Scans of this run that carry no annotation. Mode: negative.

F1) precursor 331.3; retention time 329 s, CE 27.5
```text
313.3, 100.0
287.3, 31.6
314.3, 23.0
233.2, 5.3
331.3, 4.7
288.4, 4.4
```

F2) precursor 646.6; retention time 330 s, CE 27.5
```text
390.4, 100.0
616.7, 74.4
365.4, 61.5
627.5, 37.3
391.4, 36.3
614.7, 36.0
615.9, 36.0
364.4, 33.3
617.6, 31.3
628.7, 23.2
366.4, 18.5
406.4, 17.4
263.2, 16.1
392.5, 14.7
```

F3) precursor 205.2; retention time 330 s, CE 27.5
```text
205.1, 100.0
189.1, 5.0
190.1, 1.2
```

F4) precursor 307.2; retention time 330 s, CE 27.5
```text
289.2, 100.0
290.2, 16.0
287.4, 5.6
307.3, 3.2
```

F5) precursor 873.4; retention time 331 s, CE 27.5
```text
724.6, 100.0
741.7, 85.0
726.7, 73.3
725.7, 65.6
750.7, 13.7
809.8, 11.6
751.7, 10.5
752.7, 9.6
796.7, 9.4
737.5, 6.4
811.7, 5.7
810.7, 4.6
796.0, 3.4
797.7, 3.1
```

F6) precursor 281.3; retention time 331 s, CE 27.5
```text
263.3, 100.0
281.3, 29.8
262.6, 5.8
245.1, 3.7
192.9, 3.7
```

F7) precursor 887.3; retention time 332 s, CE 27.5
```text
724.6, 100.0
824.7, 68.7
823.6, 52.0
826.7, 45.8
765.6, 45.5
725.6, 43.7
764.6, 39.7
739.7, 32.5
738.7, 28.9
825.7, 28.9
827.6, 16.7
750.5, 12.3
766.6, 10.6
809.7, 9.7
```

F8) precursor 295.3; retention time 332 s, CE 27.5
```text
277.3, 100.0
295.2, 32.2
237.1, 19.9
267.3, 14.8
222.1, 12.8
291.4, 12.5
278.1, 12.2
225.1, 8.7
253.1, 8.0
183.0, 7.7
236.1, 7.3
211.2, 7.1
282.3, 6.1
251.4, 5.4
```

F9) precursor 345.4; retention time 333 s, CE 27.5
```text
313.4, 100.0
314.3, 15.4
331.3, 3.8
327.3, 3.5
```

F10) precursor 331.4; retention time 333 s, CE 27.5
```text
313.4, 100.0
314.3, 15.7
```

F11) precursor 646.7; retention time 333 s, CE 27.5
```text
390.4, 100.0
616.6, 84.7
365.4, 64.5
615.7, 43.4
627.6, 42.1
617.7, 38.5
391.5, 37.5
364.4, 35.6
614.7, 30.3
366.4, 24.7
628.6, 22.5
392.4, 22.1
406.4, 22.1
263.3, 17.9
```

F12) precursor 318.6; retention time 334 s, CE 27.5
```text
298.6, 100.0
318.6, 18.8
299.5, 9.4
```

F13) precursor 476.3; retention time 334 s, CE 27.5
```text
279.2, 100.0
280.2, 6.9
```

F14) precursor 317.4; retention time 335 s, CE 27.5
```text
298.4, 100.0
297.5, 17.6
```

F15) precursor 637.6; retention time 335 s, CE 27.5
```text
318.6, 100.0
317.5, 95.1
505.4, 66.4
418.3, 13.8
417.4, 10.0
580.5, 9.0
506.4, 7.0
316.8, 6.4
375.2, 4.9
604.9, 4.8
376.3, 4.3
295.3, 3.6
394.5, 3.4
```

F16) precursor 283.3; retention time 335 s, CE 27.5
```text
265.3, 100.0
283.3, 81.2
266.5, 7.2
```

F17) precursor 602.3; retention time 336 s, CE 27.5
```text
455.2, 100.0
540.4, 83.4
317.5, 34.7
283.3, 33.5
339.1, 17.1
481.3, 14.1
539.5, 6.0
526.4, 3.3
```

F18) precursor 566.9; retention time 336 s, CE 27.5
```text
547.7, 100.0
565.4, 59.1
477.6, 55.8
549.7, 41.5
433.3, 32.9
298.5, 27.7
285.3, 25.1
313.4, 20.1
493.5, 19.9
283.4, 18.2
506.7, 18.1
536.5, 18.1
494.6, 16.9
539.0, 15.6
```

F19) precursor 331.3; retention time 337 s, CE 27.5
```text
313.3, 100.0
314.4, 21.6
331.3, 5.2
```

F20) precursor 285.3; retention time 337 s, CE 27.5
```text
266.3, 100.0
285.4, 30.5
267.2, 12.3
257.3, 7.2
242.1, 5.2
```

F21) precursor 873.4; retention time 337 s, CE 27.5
```text
726.7, 100.0
741.6, 99.4
724.5, 79.3
725.6, 47.1
752.7, 14.7
751.7, 10.8
750.5, 10.2
796.6, 9.8
811.7, 7.8
809.6, 6.3
737.6, 5.5
810.6, 4.6
```

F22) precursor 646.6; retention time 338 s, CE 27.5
```text
390.4, 100.0
616.6, 82.8
365.4, 60.3
627.6, 51.6
391.4, 37.8
364.4, 36.9
615.7, 36.2
617.6, 33.3
614.7, 32.8
628.6, 29.2
366.4, 21.6
392.5, 20.4
406.4, 19.4
263.2, 16.9
```

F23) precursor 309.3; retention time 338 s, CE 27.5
```text
291.3, 100.0
309.3, 20.5
292.4, 19.0
209.6, 8.8
265.3, 7.6
183.0, 7.3
273.3, 6.5
155.0, 6.4
278.3, 3.9
281.3, 3.8
240.2, 3.4
197.3, 3.3
```

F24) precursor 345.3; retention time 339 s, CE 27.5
```text
313.4, 100.0
314.3, 20.7
331.2, 5.6
```

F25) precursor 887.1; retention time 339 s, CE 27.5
```text
724.6, 100.0
823.7, 45.3
738.6, 42.3
824.6, 34.9
765.6, 30.5
764.6, 26.8
739.6, 18.0
825.8, 17.5
826.6, 16.4
725.6, 14.7
809.7, 11.5
766.5, 9.3
808.7, 7.3
823.0, 7.1
```

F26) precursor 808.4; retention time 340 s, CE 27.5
```text
646.6, 100.0
687.4, 31.4
746.6, 14.1
731.4, 6.1
661.6, 5.2
433.5, 5.1
365.4, 4.5
758.7, 3.6
756.5, 3.4
```

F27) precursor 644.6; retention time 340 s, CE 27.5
```text
390.4, 100.0
627.7, 91.5
614.7, 81.4
365.5, 54.2
615.7, 39.7
612.6, 37.6
364.5, 37.1
391.5, 30.9
261.3, 20.1
406.5, 19.9
613.8, 18.0
596.7, 14.9
626.9, 14.0
388.5, 13.8
```

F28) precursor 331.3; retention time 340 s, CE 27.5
```text
313.4, 100.0
314.3, 14.4
331.2, 3.4
```

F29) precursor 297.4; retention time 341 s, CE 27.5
```text
279.3, 100.0
280.7, 57.5
297.4, 48.9
182.9, 44.8
294.3, 24.5
278.2, 22.0
253.3, 18.1
281.9, 16.5
184.0, 16.4
266.2, 10.6
242.1, 9.2
269.2, 8.6
293.3, 8.2
265.2, 8.1
```

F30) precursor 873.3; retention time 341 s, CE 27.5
```text
741.7, 100.0
724.6, 71.2
725.7, 42.6
726.7, 38.6
750.6, 9.3
752.7, 8.6
796.7, 6.2
751.6, 6.0
811.8, 5.2
809.7, 5.1
810.7, 4.3
795.9, 3.8
737.4, 3.6
```

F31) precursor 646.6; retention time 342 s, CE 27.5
```text
390.5, 100.0
616.7, 82.7
365.5, 73.5
615.9, 47.4
627.6, 46.9
364.3, 39.6
391.5, 38.5
617.8, 38.0
614.6, 35.9
628.7, 33.2
366.5, 27.3
392.5, 20.7
406.5, 17.4
263.2, 16.8
```

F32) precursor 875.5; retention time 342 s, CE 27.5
```text
726.6, 100.0
727.6, 53.1
741.6, 37.7
742.7, 22.1
753.6, 14.4
752.6, 10.0
743.7, 9.9
812.6, 6.5
797.5, 4.7
811.6, 4.2
754.6, 3.0
```

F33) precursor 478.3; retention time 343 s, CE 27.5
```text
281.2, 100.0
282.3, 4.2
```

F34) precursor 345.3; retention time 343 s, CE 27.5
```text
313.3, 100.0
314.3, 21.8
331.3, 5.0
```

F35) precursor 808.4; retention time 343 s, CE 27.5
```text
646.7, 100.0
687.5, 30.6
746.5, 14.6
758.7, 4.3
365.5, 4.2
661.6, 4.1
433.4, 3.8
731.6, 3.7
598.7, 3.4
756.5, 3.3
```

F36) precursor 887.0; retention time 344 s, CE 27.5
```text
724.6, 100.0
823.6, 45.8
765.6, 29.7
738.6, 28.3
824.6, 28.1
764.6, 23.6
725.7, 21.1
826.6, 20.6
739.5, 15.7
825.8, 15.4
750.5, 10.8
827.6, 7.3
808.8, 6.5
886.6, 5.9
```

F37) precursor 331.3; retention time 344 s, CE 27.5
```text
313.4, 100.0
314.3, 15.5
331.2, 4.1
```

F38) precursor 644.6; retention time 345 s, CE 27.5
```text
390.4, 100.0
614.7, 84.4
627.6, 79.3
365.4, 53.1
364.4, 39.7
615.8, 33.9
612.7, 31.3
391.5, 24.4
613.8, 19.2
261.2, 17.8
406.5, 16.5
596.7, 16.5
347.3, 15.2
388.3, 12.1
```

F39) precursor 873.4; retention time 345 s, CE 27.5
```text
726.6, 100.0
741.7, 74.3
724.6, 47.1
725.8, 31.8
752.7, 13.6
796.7, 7.5
811.7, 6.7
751.9, 5.9
737.7, 5.5
810.6, 3.7
750.6, 3.2
795.7, 3.2
```

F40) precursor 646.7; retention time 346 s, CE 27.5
```text
390.5, 100.0
616.7, 95.0
365.4, 66.8
615.7, 41.6
391.4, 39.8
364.4, 39.5
627.5, 38.4
614.6, 36.2
617.6, 35.6
628.6, 27.0
406.4, 26.8
366.4, 24.1
392.4, 20.2
263.3, 18.2
```

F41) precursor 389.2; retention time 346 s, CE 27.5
```text
297.2, 100.0
315.2, 84.3
271.3, 4.2
```

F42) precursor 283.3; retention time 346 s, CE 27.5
```text
265.2, 100.0
174.0, 71.3
199.1, 29.8
266.2, 22.2
187.1, 20.4
263.1, 13.5
134.9, 12.5
161.0, 11.8
83.0, 11.1
159.0, 9.9
189.1, 9.2
163.1, 8.3
155.0, 6.3
214.2, 5.7
```

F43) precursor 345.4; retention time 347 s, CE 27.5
```text
313.3, 100.0
314.3, 14.9
331.2, 3.2
```

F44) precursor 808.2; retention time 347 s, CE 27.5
```text
646.7, 100.0
756.5, 6.3
687.5, 4.3
598.8, 3.7
365.5, 3.2
```

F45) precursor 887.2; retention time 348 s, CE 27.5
```text
724.5, 100.0
823.6, 65.7
824.7, 61.3
738.5, 59.3
765.6, 55.4
764.7, 51.5
826.5, 35.8
739.6, 32.3
825.6, 31.6
725.6, 21.2
750.7, 12.5
763.7, 11.2
808.7, 10.9
766.7, 9.5
```

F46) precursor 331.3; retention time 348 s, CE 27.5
```text
313.3, 100.0
314.3, 18.1
331.3, 4.0
```

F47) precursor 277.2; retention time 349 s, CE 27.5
```text
233.2, 100.0
259.3, 27.9
257.3, 3.9
179.1, 3.7
```

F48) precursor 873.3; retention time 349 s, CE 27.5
```text
741.7, 100.0
724.6, 25.6
725.6, 13.0
726.7, 6.3
750.6, 4.1
```

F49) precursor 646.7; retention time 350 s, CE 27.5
```text
390.4, 100.0
616.6, 91.1
365.5, 57.9
364.4, 37.2
615.7, 35.2
627.6, 33.1
614.7, 32.9
617.7, 32.7
391.5, 31.2
628.6, 23.4
406.4, 20.8
263.2, 19.7
392.5, 19.5
598.6, 18.7
```

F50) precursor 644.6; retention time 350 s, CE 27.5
```text
390.4, 100.0
614.7, 96.4
627.7, 76.0
365.4, 55.9
615.7, 43.6
364.4, 39.2
612.6, 35.7
391.4, 23.8
406.4, 19.3
261.2, 18.7
627.0, 17.1
613.6, 15.1
347.3, 14.3
596.6, 13.5
```

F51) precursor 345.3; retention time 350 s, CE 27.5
```text
313.3, 100.0
314.3, 16.2
331.3, 4.0
```

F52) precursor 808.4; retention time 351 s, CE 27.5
```text
646.6, 100.0
687.6, 51.7
746.6, 18.8
661.5, 9.1
731.4, 6.1
365.4, 5.6
758.7, 4.8
433.4, 4.8
```

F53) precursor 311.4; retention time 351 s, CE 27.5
```text
293.3, 100.0
183.0, 36.4
294.3, 27.2
311.3, 26.1
196.9, 13.1
183.9, 5.5
291.2, 4.7
247.2, 4.1
296.5, 3.1
```

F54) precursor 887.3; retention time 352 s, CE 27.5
```text
724.6, 100.0
823.5, 85.4
765.6, 81.2
824.6, 76.0
826.5, 72.5
825.7, 58.9
764.8, 48.7
738.7, 47.1
725.7, 43.2
739.7, 30.6
809.4, 22.4
810.4, 19.0
737.9, 16.7
766.7, 15.4
```

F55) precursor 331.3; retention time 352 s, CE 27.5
```text
313.3, 100.0
314.3, 20.3
331.3, 4.7
```

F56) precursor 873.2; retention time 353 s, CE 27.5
```text
741.6, 100.0
724.7, 37.6
726.7, 21.0
725.6, 18.4
796.5, 9.4
750.9, 6.0
751.8, 5.3
737.6, 3.3
```

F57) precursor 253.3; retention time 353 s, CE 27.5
```text
253.2, 100.0
235.2, 17.1
236.3, 3.9
233.3, 1.8
209.5, 1.4
225.2, 1.2
125.3, 1.0
221.0, 0.8
164.9, 0.8
83.0, 0.8
208.0, 0.6
```

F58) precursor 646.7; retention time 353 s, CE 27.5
```text
390.4, 100.0
616.7, 86.4
365.4, 54.5
617.7, 39.7
627.6, 38.3
364.5, 37.1
391.5, 34.3
614.6, 34.2
615.6, 28.1
628.6, 25.5
366.4, 23.6
263.2, 22.1
406.4, 21.1
392.5, 20.3
```

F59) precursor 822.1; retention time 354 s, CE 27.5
```text
660.6, 100.0
760.6, 52.9
771.5, 50.7
674.6, 23.7
659.5, 20.9
688.4, 20.4
658.7, 20.0
790.7, 16.9
802.6, 14.3
803.8, 11.4
687.6, 10.4
752.5, 9.8
761.4, 9.1
333.4, 8.6
```

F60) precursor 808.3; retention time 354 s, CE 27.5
```text
687.6, 100.0
646.6, 92.4
746.5, 35.4
661.4, 17.2
731.4, 15.1
433.4, 12.8
756.6, 4.5
758.7, 4.0
365.4, 3.6
688.3, 3.3
```

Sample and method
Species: Rattus norvegicus
Instrument: Thermo Q Exactive Orbitrap
Study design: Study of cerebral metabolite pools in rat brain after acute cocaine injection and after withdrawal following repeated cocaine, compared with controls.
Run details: method: negative mode, reversed phase C18-PFP; material: brain tissue; chromatography: Reversed phase; ACE Excel 2 C18-PFP (100 x 2.1mm, 2um)
Title: Cocaine administration and withdrawal
